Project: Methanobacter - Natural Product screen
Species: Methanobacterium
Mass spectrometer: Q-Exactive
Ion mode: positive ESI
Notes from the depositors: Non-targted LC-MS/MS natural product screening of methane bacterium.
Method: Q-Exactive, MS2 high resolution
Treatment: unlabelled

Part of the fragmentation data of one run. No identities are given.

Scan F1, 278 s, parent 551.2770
mass_to_charge = [205.081, 207.099, 217.081, 237.107, 249.107, 261.107, 293.133, 325.159, 337.159, 487.225]
rel = [8, 2, 6, 4, 38, 8, 18, 18, 100, 3]

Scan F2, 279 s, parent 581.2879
mass_to_charge = [205.081, 217.081, 249.107, 261.107, 293.133, 325.159, 337.159, 355.170, 367.171, 519.251]
rel = [13, 23, 84, 15, 29, 22, 100, 11, 53, 10]

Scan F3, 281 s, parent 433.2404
mass_to_charge = [165.089, 177.089, 179.104, 195.099, 207.099, 209.115, 211.130, 223.131, 225.110, 237.110]
rel = [12, 23, 15, 20, 33, 9, 11, 100, 12, 15]

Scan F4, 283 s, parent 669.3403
mass_to_charge = [249.107, 259.088, 323.144, 337.159, 355.170, 367.170, 399.196, 411.197, 443.223, 551.277]
rel = [27, 4, 42, 33, 14, 37, 12, 100, 30, 4]

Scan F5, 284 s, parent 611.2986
mass_to_charge = [205.081, 217.081, 249.107, 261.107, 293.133, 325.159, 337.159, 367.170, 369.186, 519.251]
rel = [17, 10, 58, 15, 28, 15, 100, 58, 11, 17]

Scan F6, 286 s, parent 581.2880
mass_to_charge = [175.070, 205.081, 249.107, 267.118, 279.117, 293.133, 325.159, 337.160, 367.171, 519.252]
rel = [5, 14, 21, 9, 67, 32, 37, 100, 6, 7]

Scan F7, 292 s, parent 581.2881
mass_to_charge = [177.089, 205.081, 217.081, 249.107, 261.107, 293.133, 325.159, 337.159, 367.171, 519.251]
rel = [11, 19, 20, 95, 25, 36, 31, 100, 58, 9]

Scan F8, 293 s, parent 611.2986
mass_to_charge = [205.081, 249.107, 261.107, 265.102, 293.133, 323.144, 325.159, 337.159, 367.170, 397.181]
rel = [17, 98, 37, 83, 35, 20, 20, 80, 100, 25]

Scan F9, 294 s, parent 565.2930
mass_to_charge = [173.055, 205.081, 249.107, 261.107, 277.102, 293.133, 337.159, 339.176, 351.176, 383.202]
rel = [5, 27, 15, 5, 5, 25, 100, 8, 22, 45]

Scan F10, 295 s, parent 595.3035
mass_to_charge = [249.107, 261.107, 263.122, 293.133, 307.148, 337.159, 339.175, 369.186, 383.201, 533.267]
rel = [96, 100, 8, 48, 23, 44, 21, 13, 14, 23]

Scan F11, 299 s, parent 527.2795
mass_to_charge = [151.073, 163.073, 165.089, 177.088, 195.099, 207.099, 223.131, 225.110, 237.110, 239.125]
rel = [35, 44, 71, 54, 80, 100, 82, 29, 32, 37]

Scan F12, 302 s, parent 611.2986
mass_to_charge = [217.081, 249.107, 261.107, 281.133, 293.133, 325.159, 337.159, 355.170, 367.170, 519.251]
rel = [26, 88, 52, 28, 50, 38, 100, 36, 36, 37]

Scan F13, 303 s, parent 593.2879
mass_to_charge = [217.081, 247.091, 259.091, 261.107, 279.117, 291.117, 293.133, 325.159, 337.159]
rel = [4, 10, 22, 5, 18, 100, 26, 24, 37]

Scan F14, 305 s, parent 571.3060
mass_to_charge = [151.073, 163.073, 165.089, 177.089, 195.099, 207.099, 239.125, 253.141, 269.136, 283.151]
rel = [42, 35, 26, 68, 44, 100, 23, 14, 15, 35]

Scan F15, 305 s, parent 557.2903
mass_to_charge = [151.073, 163.073, 165.089, 177.089, 195.099, 207.099, 223.131, 225.110, 239.125, 283.151]
rel = [29, 58, 29, 73, 66, 100, 32, 34, 49, 22]

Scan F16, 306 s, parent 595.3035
mass_to_charge = [249.107, 337.160, 369.186]
rel = [42, 100, 34]

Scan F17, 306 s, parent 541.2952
mass_to_charge = [165.089, 177.089, 195.099, 207.099, 227.126, 253.141, 283.151]
rel = [14, 83, 14, 100, 4, 6, 36]

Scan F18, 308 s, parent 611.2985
mass_to_charge = [205.081, 217.081, 249.107, 261.107, 281.133, 293.133, 325.159, 337.159, 369.186, 519.252]
rel = [9, 39, 52, 26, 10, 35, 45, 100, 9, 24]

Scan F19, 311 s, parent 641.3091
mass_to_charge = [173.055, 217.081, 249.107, 261.107, 293.133, 325.159, 337.159, 367.170, 369.186, 519.251]
rel = [17, 17, 51, 27, 43, 34, 100, 16, 66, 23]

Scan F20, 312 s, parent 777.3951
mass_to_charge = [89.060, 133.086, 205.081, 237.107, 249.107, 261.107, 293.133, 325.159, 337.159, 649.128]
rel = [6, 4, 13, 10, 100, 19, 28, 35, 74, 4]

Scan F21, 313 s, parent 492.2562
mass_to_charge = [144.081, 163.073, 165.088, 172.076, 195.099, 202.086, 235.094, 271.151, 352.726, 384.178]
rel = [4, 5, 96, 4, 100, 14, 4, 15, 3, 3]

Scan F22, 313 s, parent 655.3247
mass_to_charge = [163.073, 165.088, 239.139, 249.107, 261.107, 278.077, 293.133, 337.159, 371.111, 593.288]
rel = [8, 12, 7, 97, 10, 7, 32, 100, 8, 25]

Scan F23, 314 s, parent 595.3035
mass_to_charge = [163.073, 177.089, 207.099, 249.107, 261.107, 293.133, 325.160, 337.160, 351.176, 369.186]
rel = [8, 15, 9, 41, 8, 100, 40, 73, 7, 18]

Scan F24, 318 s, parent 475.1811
mass_to_charge = [177.088, 207.099, 221.115, 235.130, 251.125, 265.141, 349.094, 379.104, 399.130, 475.183]
rel = [38, 30, 50, 13, 22, 100, 15, 16, 14, 24]

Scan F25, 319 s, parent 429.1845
mass_to_charge = [163.073, 177.089, 207.099, 305.133, 337.159, 367.171]
rel = [4, 10, 4, 3, 10, 100]

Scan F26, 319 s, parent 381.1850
mass_to_charge = [80.044, 80.079, 128.107, 151.073, 165.089, 177.089, 238.141, 239.843, 310.198, 381.186]
rel = [10, 10, 11, 10, 17, 15, 42, 11, 35, 100]

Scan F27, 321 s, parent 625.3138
mass_to_charge = [217.081, 249.107, 261.107, 293.133, 337.159, 367.170, 369.186, 399.197, 531.251, 563.278]
rel = [33, 100, 14, 7, 61, 35, 16, 10, 6, 11]

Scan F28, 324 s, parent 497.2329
mass_to_charge = [163.073, 177.088, 207.099, 283.150, 337.159, 351.175, 381.185, 383.200, 465.206, 497.232]
rel = [2, 6, 14, 3, 3, 1, 11, 2, 6, 100]

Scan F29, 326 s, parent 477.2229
mass_to_charge = [163.072, 165.088, 177.088, 193.013, 207.099, 209.114, 237.109, 239.125, 253.140, 372.692]
rel = [49, 39, 100, 9, 35, 9, 15, 51, 12, 9]

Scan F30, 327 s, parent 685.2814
mass_to_charge = [195.099, 207.099, 249.107, 261.107, 279.117, 293.133, 337.159, 355.170, 367.170, 623.298]
rel = [14, 13, 53, 18, 43, 47, 100, 15, 58, 16]

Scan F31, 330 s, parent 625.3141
mass_to_charge = [207.099, 217.081, 249.107, 261.107, 281.133, 293.133, 323.144, 337.159, 367.170, 369.186]
rel = [6, 11, 65, 6, 16, 17, 6, 100, 20, 8]

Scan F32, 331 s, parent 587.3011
mass_to_charge = [163.073, 165.088, 177.088, 181.083, 195.099, 207.099, 223.130, 225.109, 239.125, 269.135]
rel = [47, 29, 50, 24, 39, 100, 15, 16, 30, 24]

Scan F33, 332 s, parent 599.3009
mass_to_charge = [163.073, 165.088, 177.088, 195.099, 207.099, 211.094, 223.094, 239.125, 267.120, 283.151]
rel = [27, 11, 91, 10, 100, 12, 27, 11, 7, 9]

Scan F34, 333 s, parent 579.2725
mass_to_charge = [217.081, 233.076, 245.076, 249.107, 261.107, 265.102, 277.102, 293.133, 325.160, 337.160]
rel = [10, 8, 21, 9, 10, 8, 77, 75, 100, 86]

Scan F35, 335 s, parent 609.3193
mass_to_charge = [249.107, 261.107, 263.123, 293.133, 307.148, 321.128, 325.159, 337.159, 351.176, 383.202]
rel = [45, 4, 5, 4, 3, 4, 3, 100, 7, 35]

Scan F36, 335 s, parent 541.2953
mass_to_charge = [151.073, 163.073, 165.088, 177.089, 195.099, 207.099, 253.141, 283.151, 337.160, 404.061]
rel = [5, 4, 16, 76, 16, 100, 4, 27, 3, 3]

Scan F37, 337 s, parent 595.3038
mass_to_charge = [177.089, 217.082, 249.108, 261.108, 281.134, 293.134, 325.160, 337.161]
rel = [3, 8, 21, 21, 3, 44, 41, 100]

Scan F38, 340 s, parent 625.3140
mass_to_charge = [177.088, 207.099, 217.081, 249.107, 261.107, 281.133, 293.133, 325.159, 337.159, 563.278]
rel = [3, 3, 8, 23, 28, 3, 49, 71, 100, 17]

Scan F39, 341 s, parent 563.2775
mass_to_charge = [177.088, 207.099, 217.081, 249.107, 261.107, 292.130, 293.133, 325.159, 337.159, 563.277]
rel = [11, 8, 4, 15, 46, 7, 45, 43, 100, 7]

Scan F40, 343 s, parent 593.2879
mass_to_charge = [249.107, 261.107, 293.133, 325.159, 337.159, 593.288]
rel = [53, 15, 7, 6, 100, 7]

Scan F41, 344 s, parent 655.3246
mass_to_charge = [217.081, 249.107, 261.107, 281.133, 293.133, 325.159, 337.159, 369.186, 531.251, 563.277]
rel = [37, 42, 91, 5, 63, 89, 100, 16, 6, 23]

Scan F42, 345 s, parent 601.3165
mass_to_charge = [163.073, 165.088, 177.088, 195.099, 207.099, 225.110, 239.125, 253.141, 269.135, 283.151]
rel = [71, 11, 66, 31, 100, 40, 38, 19, 19, 27]

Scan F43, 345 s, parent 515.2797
mass_to_charge = [163.073, 165.089, 177.089, 207.099, 337.159, 381.185, 425.052, 439.228, 453.243, 515.280]
rel = [4, 3, 3, 3, 17, 4, 3, 38, 100, 77]

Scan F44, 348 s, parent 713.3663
mass_to_charge = [177.089, 207.099, 293.133, 335.144, 337.159, 367.170, 399.197, 411.197, 487.563, 619.543]
rel = [3, 7, 7, 4, 33, 10, 39, 100, 2, 2]

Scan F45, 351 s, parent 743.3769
mass_to_charge = [89.060, 177.088, 261.107, 293.133, 337.159, 367.170, 399.197, 411.196, 429.207, 443.223]
rel = [2, 3, 3, 13, 100, 3, 7, 20, 3, 16]

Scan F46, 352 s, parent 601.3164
mass_to_charge = [163.073, 165.088, 177.088, 195.099, 207.099, 223.130, 225.110, 239.125, 269.135, 283.151]
rel = [95, 21, 81, 40, 100, 21, 38, 56, 32, 27]

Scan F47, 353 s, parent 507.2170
mass_to_charge = [177.088, 207.099, 277.138, 324.151, 337.159, 351.175, 381.186, 383.201, 475.191, 507.217]
rel = [16, 12, 6, 4, 14, 9, 40, 11, 9, 100]

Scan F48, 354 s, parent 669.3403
mass_to_charge = [165.088, 177.088, 195.099, 207.099, 249.107, 261.107, 293.133, 337.159, 381.186, 669.341]
rel = [22, 27, 11, 22, 48, 7, 19, 100, 8, 33]

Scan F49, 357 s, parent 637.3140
mass_to_charge = [177.089, 207.099, 259.091, 261.107, 291.117, 337.159, 369.186]
rel = [8, 2, 24, 2, 100, 78, 26]

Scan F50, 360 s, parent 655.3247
mass_to_charge = [177.088, 217.081, 249.107, 261.107, 293.133, 325.159, 337.159, 355.170, 367.170, 593.288]
rel = [24, 24, 27, 45, 55, 29, 87, 57, 100, 20]

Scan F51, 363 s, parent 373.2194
mass_to_charge = [151.073, 163.073, 165.088, 177.088, 181.083, 193.083, 195.099, 207.099, 355.188, 373.220]
rel = [16, 60, 40, 100, 8, 6, 7, 33, 46, 9]

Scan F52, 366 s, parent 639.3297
mass_to_charge = [249.107, 261.107, 293.133, 325.159, 337.159, 369.186]
rel = [2, 3, 39, 2, 100, 28]

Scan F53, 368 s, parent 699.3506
mass_to_charge = [165.088, 177.088, 195.099, 207.099, 249.107, 283.151, 293.133, 337.159, 355.170, 699.351]
rel = [34, 47, 40, 60, 25, 13, 54, 100, 12, 13]

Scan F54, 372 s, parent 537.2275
mass_to_charge = [163.073, 165.088, 177.088, 207.099, 209.115, 223.130, 237.109, 239.125, 253.140, 537.228]
rel = [46, 13, 100, 46, 14, 17, 12, 14, 20, 25]

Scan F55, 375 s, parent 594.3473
mass_to_charge = [163.073, 177.088, 193.083, 207.099, 223.130, 236.125, 237.109, 253.140, 338.205, 594.347]
rel = [47, 100, 59, 90, 23, 27, 30, 24, 29, 89]

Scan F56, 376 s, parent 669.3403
mass_to_charge = [177.088, 207.099, 217.081, 249.107, 261.107, 293.132, 337.159, 351.175, 369.186, 383.201]
rel = [37, 32, 10, 17, 29, 39, 100, 25, 11, 23]

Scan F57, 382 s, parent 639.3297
mass_to_charge = [140.068, 163.073, 177.088, 207.099, 209.115, 249.107, 261.107, 293.133, 337.159, 369.186]
rel = [4, 5, 23, 11, 4, 5, 12, 62, 100, 27]

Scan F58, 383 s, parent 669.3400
mass_to_charge = [177.088, 207.099, 261.107, 293.133, 323.144, 325.159, 337.159, 367.170, 369.186, 399.196]
rel = [16, 19, 14, 100, 9, 16, 83, 39, 21, 12]

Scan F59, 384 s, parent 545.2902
mass_to_charge = [91.927, 150.909, 177.088, 193.903, 367.170, 425.214, 444.463, 483.254, 515.279, 545.291]
rel = [13, 9, 14, 9, 63, 9, 9, 26, 12, 100]

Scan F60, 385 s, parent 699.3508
mass_to_charge = [177.088, 207.099, 261.107, 293.133, 325.159, 337.159, 575.278, 607.304]
rel = [2, 3, 36, 49, 32, 100, 11, 16]

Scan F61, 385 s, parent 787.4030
mass_to_charge = [177.088, 207.099, 261.107, 310.148, 337.159, 369.186, 381.186, 411.197, 413.212, 651.330]
rel = [59, 32, 26, 15, 100, 29, 12, 65, 11, 49]

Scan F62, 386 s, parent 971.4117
mass_to_charge = [91.927, 92.889, 367.138, 412.160, 454.170, 521.591, 645.549, 744.985, 764.692, 971.415]
rel = [12, 8, 12, 44, 100, 8, 9, 9, 8, 55]

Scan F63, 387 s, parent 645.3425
mass_to_charge = [163.073, 177.089, 207.099, 209.115, 223.131, 237.110, 239.125, 253.141, 269.136, 283.151]
rel = [32, 71, 100, 3, 6, 6, 14, 11, 11, 20]

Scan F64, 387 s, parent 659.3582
mass_to_charge = [106.065, 163.073, 177.089, 207.099, 223.131, 237.110, 239.125, 253.141, 269.136, 283.151]
rel = [3, 13, 89, 100, 4, 5, 4, 6, 4, 27]

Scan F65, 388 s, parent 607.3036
mass_to_charge = [144.081, 151.073, 163.073, 165.089, 177.089, 207.099, 261.107, 293.133, 337.159, 369.186]
rel = [11, 3, 11, 5, 12, 6, 30, 12, 100, 28]

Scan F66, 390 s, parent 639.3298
mass_to_charge = [261.107, 293.133, 325.160, 337.159]
rel = [3, 44, 48, 100]

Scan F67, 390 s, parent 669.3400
mass_to_charge = [217.081, 261.107, 293.133, 325.159, 337.159]
rel = [2, 10, 38, 67, 100]

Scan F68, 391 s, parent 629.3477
mass_to_charge = [163.073, 177.089, 207.099, 239.125, 253.141, 283.151]
rel = [17, 83, 100, 8, 6, 28]

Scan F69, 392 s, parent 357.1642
mass_to_charge = [163.073, 165.089, 177.089, 195.099, 207.099, 215.089]
rel = [5, 100, 20, 37, 11, 2]

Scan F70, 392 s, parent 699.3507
mass_to_charge = [177.088, 207.099, 217.081, 261.107, 263.122, 293.133, 325.159, 337.159, 367.170, 369.186]
rel = [20, 20, 10, 52, 10, 100, 14, 83, 24, 26]

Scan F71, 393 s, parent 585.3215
mass_to_charge = [163.073, 165.088, 177.088, 195.099, 207.099, 237.110, 239.125, 253.141, 269.135, 283.151]
rel = [26, 46, 90, 50, 100, 17, 17, 14, 11, 30]

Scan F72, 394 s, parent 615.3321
mass_to_charge = [163.073, 165.088, 177.088, 195.099, 207.099, 223.130, 239.125, 253.141, 269.135, 283.151]
rel = [35, 6, 81, 8, 100, 6, 22, 40, 15, 27]

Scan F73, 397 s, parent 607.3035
mass_to_charge = [261.107, 337.159, 369.186]
rel = [19, 100, 32]

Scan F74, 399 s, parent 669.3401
mass_to_charge = [91.928, 177.088, 223.130, 261.107, 293.133, 325.159, 337.159, 369.186, 607.304]
rel = [2, 2, 2, 15, 19, 15, 100, 24, 7]

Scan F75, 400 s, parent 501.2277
mass_to_charge = [163.073, 177.088, 207.099, 261.107, 276.130, 308.120, 321.128, 337.159, 353.155, 397.181]
rel = [30, 17, 7, 5, 13, 10, 11, 100, 8, 14]

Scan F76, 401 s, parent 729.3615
mass_to_charge = [177.088, 207.099, 261.107, 293.133, 323.143, 325.159, 337.159, 355.170, 367.170, 399.196]
rel = [16, 15, 46, 45, 21, 23, 50, 31, 100, 32]

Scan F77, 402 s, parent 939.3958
mass_to_charge = [121.065, 147.080, 173.096, 177.081, 213.078, 245.070, 245.083, 249.115, 277.109, 285.078]
rel = [80, 38, 62, 38, 74, 62, 44, 100, 50, 47]

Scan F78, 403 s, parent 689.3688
mass_to_charge = [163.073, 177.088, 193.120, 207.099, 223.130, 237.109, 239.125, 253.141, 283.151, 301.161]
rel = [6, 77, 3, 100, 5, 3, 5, 9, 32, 3]

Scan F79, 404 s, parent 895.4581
mass_to_charge = [91.928, 205.081, 217.081, 249.107, 261.107, 293.133, 325.159, 337.159, 369.186, 866.351]
rel = [6, 5, 6, 25, 21, 14, 17, 100, 7, 5]

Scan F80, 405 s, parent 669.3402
mass_to_charge = [177.088, 207.099, 261.107, 293.133, 323.143, 325.159, 337.159, 355.170, 367.170, 369.186]
rel = [6, 8, 17, 62, 7, 41, 100, 17, 52, 14]

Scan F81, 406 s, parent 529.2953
mass_to_charge = [131.920, 163.073, 177.088, 207.099, 279.117, 289.681, 293.133, 362.198, 467.258, 529.295]
rel = [3, 6, 19, 15, 3, 3, 4, 4, 47, 100]

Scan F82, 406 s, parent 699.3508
mass_to_charge = [177.088, 207.099, 261.107, 293.133, 323.143, 325.159, 337.159, 355.170, 367.170, 369.185]
rel = [14, 9, 33, 42, 10, 17, 100, 82, 51, 14]

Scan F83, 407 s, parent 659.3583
mass_to_charge = [163.073, 177.088, 207.099, 209.114, 223.130, 237.109, 239.125, 253.140, 283.151, 301.161]
rel = [21, 75, 100, 2, 2, 5, 10, 15, 26, 2]

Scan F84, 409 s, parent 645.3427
mass_to_charge = [163.073, 177.088, 207.099, 223.130, 225.110, 237.109, 239.125, 253.141, 269.136, 283.151]
rel = [38, 93, 100, 4, 5, 3, 12, 13, 5, 23]

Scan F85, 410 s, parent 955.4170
mass_to_charge = [293.133, 304.105, 325.127, 337.159, 396.164, 420.164, 438.175, 799.364, 937.408, 955.417]
rel = [6, 7, 6, 16, 71, 22, 100, 7, 24, 52]

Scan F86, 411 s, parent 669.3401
mass_to_charge = [217.081, 261.107, 263.122, 293.133, 305.133, 323.144, 325.159, 337.159, 355.170, 367.170]
rel = [6, 10, 12, 80, 7, 15, 52, 100, 32, 97]

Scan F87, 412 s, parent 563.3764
mass_to_charge = [163.073, 177.088, 207.099, 209.115, 223.131, 334.790, 337.160, 419.822, 561.874, 563.377]
rel = [4, 28, 6, 5, 5, 3, 5, 4, 4, 100]

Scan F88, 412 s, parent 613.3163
mass_to_charge = [163.073, 177.089, 193.083, 207.099, 237.110, 239.125, 253.141, 267.120, 283.151, 285.130]
rel = [22, 100, 7, 93, 6, 5, 6, 10, 18, 2]

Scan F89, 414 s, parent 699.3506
mass_to_charge = [261.107, 291.117, 293.133, 325.159, 337.159, 367.170, 369.186, 397.180, 399.196, 637.314]
rel = [30, 18, 20, 7, 83, 100, 31, 8, 40, 10]

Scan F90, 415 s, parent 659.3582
mass_to_charge = [163.073, 177.088, 207.099, 223.130, 237.109, 239.125, 253.141, 269.135, 283.151, 297.166]
rel = [24, 90, 100, 5, 4, 7, 16, 3, 18, 3]

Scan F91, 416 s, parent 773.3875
mass_to_charge = [163.073, 177.088, 207.099, 261.107, 283.151, 337.159, 381.186, 383.201, 681.340, 711.351]
rel = [4, 87, 100, 30, 28, 42, 19, 15, 12, 44]

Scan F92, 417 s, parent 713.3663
mass_to_charge = [177.088, 207.099, 261.107, 275.122, 293.133, 307.148, 337.159, 339.175, 351.175, 369.186]
rel = [19, 13, 47, 37, 13, 19, 100, 15, 22, 42]

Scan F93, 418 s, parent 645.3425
mass_to_charge = [163.073, 177.088, 178.092, 207.099, 223.130, 237.109, 239.125, 253.140, 269.135, 283.151]
rel = [34, 88, 4, 100, 5, 5, 13, 14, 8, 28]

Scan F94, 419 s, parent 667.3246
mass_to_charge = [177.088, 207.099, 245.076, 261.107, 283.151, 293.133, 321.128, 335.189, 337.159, 353.200]
rel = [80, 82, 17, 100, 21, 26, 85, 83, 60, 56]

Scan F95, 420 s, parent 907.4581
mass_to_charge = [101.049, 121.065, 147.080, 161.083, 161.086, 173.096, 189.080, 213.078, 261.114, 293.153]
rel = [67, 61, 41, 43, 25, 100, 33, 27, 25, 22]

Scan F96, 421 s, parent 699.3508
mass_to_charge = [177.088, 207.099, 261.107, 293.133, 325.159, 337.159, 367.170, 369.186, 575.278, 607.304]
rel = [23, 14, 64, 33, 24, 100, 20, 32, 8, 7]

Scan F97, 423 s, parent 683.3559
mass_to_charge = [163.073, 177.088, 207.099, 261.107, 293.133, 325.159, 337.159, 339.175, 351.175, 369.186]
rel = [17, 20, 21, 38, 48, 42, 100, 55, 65, 18]

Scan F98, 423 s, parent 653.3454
mass_to_charge = [217.081, 261.107, 263.122, 293.133, 307.148, 325.159, 337.159, 339.175, 351.175]
rel = [3, 5, 11, 63, 28, 45, 89, 48, 100]

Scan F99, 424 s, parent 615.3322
mass_to_charge = [163.073, 177.088, 178.092, 195.099, 207.099, 209.114, 225.109, 239.125, 253.140, 283.151]
rel = [70, 100, 24, 16, 99, 12, 15, 18, 41, 22]

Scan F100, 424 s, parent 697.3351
mass_to_charge = [177.088, 207.099, 253.140, 261.107, 283.150, 291.117, 321.128, 337.159, 351.139, 399.196]
rel = [100, 96, 18, 61, 28, 43, 100, 35, 45, 17]

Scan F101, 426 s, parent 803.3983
mass_to_charge = [177.088, 207.099, 261.107, 337.159, 367.170, 397.180, 429.207, 469.011, 741.361, 789.003]
rel = [44, 33, 5, 100, 18, 7, 6, 5, 8, 5]

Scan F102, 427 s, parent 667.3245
mass_to_charge = [177.088, 245.076, 261.107, 293.133, 321.128, 325.159, 337.159, 353.155]
rel = [4, 2, 24, 6, 100, 4, 56, 88]

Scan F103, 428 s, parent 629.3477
mass_to_charge = [163.073, 177.088, 207.099, 209.115, 223.130, 237.110, 239.125, 253.141, 269.135, 283.151]
rel = [100, 84, 82, 9, 6, 7, 52, 21, 5, 26]

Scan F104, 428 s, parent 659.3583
mass_to_charge = [163.073, 177.088, 207.099, 237.109, 239.125, 253.141, 269.135, 283.151]
rel = [18, 88, 100, 3, 8, 8, 4, 22]

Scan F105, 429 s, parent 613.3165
mass_to_charge = [163.073, 177.088, 193.083, 207.099, 209.115, 223.130, 237.110, 239.125, 253.141, 283.151]
rel = [11, 91, 8, 100, 8, 22, 22, 6, 27, 22]

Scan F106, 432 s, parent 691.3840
mass_to_charge = [91.928, 163.073, 177.089, 207.099, 253.141, 269.136, 283.151, 300.684, 335.398, 378.248]
rel = [4, 16, 59, 100, 16, 8, 35, 3, 3, 3]

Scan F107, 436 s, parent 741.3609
mass_to_charge = [163.073, 177.089, 207.099, 239.125, 261.107, 283.151, 337.159, 369.186, 381.185, 518.136]
rel = [4, 73, 53, 3, 12, 10, 100, 10, 4, 3]

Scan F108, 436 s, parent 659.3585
mass_to_charge = [163.072, 177.088, 207.099, 223.130, 237.109, 239.125, 253.140, 283.150]
rel = [16, 88, 100, 4, 4, 9, 11, 20]

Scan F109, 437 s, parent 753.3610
mass_to_charge = [91.928, 207.099, 281.813, 337.159, 343.161, 477.503, 505.808, 524.764, 555.701, 648.490]
rel = [10, 24, 7, 100, 7, 7, 7, 7, 7, 7]

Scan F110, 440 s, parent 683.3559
mass_to_charge = [140.068, 163.073, 177.088, 195.099, 207.099, 261.106, 307.148, 337.159, 369.186, 468.881]
rel = [2, 3, 14, 3, 12, 2, 3, 100, 18, 2]

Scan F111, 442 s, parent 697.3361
mass_to_charge = [177.088, 207.099, 261.106, 291.117, 321.127, 323.144, 337.159, 351.138, 367.170, 383.165]
rel = [8, 7, 13, 34, 40, 5, 42, 80, 7, 100]

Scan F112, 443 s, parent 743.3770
mass_to_charge = [177.088, 207.099, 261.107, 305.133, 307.148, 337.160, 367.171, 369.186, 399.197, 681.341]
rel = [8, 9, 4, 6, 6, 82, 100, 8, 88, 14]

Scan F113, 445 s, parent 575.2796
mass_to_charge = [177.089, 195.099, 207.099, 321.128, 337.160, 353.155, 397.181, 410.814, 545.270, 575.281]
rel = [10, 4, 5, 3, 100, 12, 18, 3, 4, 20]

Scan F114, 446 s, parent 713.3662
mass_to_charge = [177.089, 207.099, 291.117, 337.160, 367.171, 369.186, 383.202, 399.197, 413.212, 651.330]
rel = [13, 9, 6, 100, 43, 29, 4, 5, 10, 8]

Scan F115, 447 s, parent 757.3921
mass_to_charge = [177.089, 207.099, 305.133, 337.159, 351.176, 369.186, 381.186, 383.202, 413.212, 757.393]
rel = [30, 28, 3, 100, 3, 4, 13, 8, 4, 6]

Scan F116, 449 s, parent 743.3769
mass_to_charge = [177.088, 207.099, 305.133, 337.159, 367.170, 369.186, 399.197]
rel = [7, 7, 4, 100, 77, 44, 8]

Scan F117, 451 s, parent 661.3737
mass_to_charge = [177.088, 207.099, 242.149, 283.151, 371.223, 456.899, 487.839, 503.222, 627.686, 645.623]
rel = [100, 88, 5, 47, 5, 5, 5, 5, 5, 5]

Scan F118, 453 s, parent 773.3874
mass_to_charge = [163.073, 177.089, 207.099, 261.107, 337.159, 367.170, 369.186, 397.181, 429.207, 711.351]
rel = [4, 20, 23, 5, 100, 27, 15, 84, 13, 5]
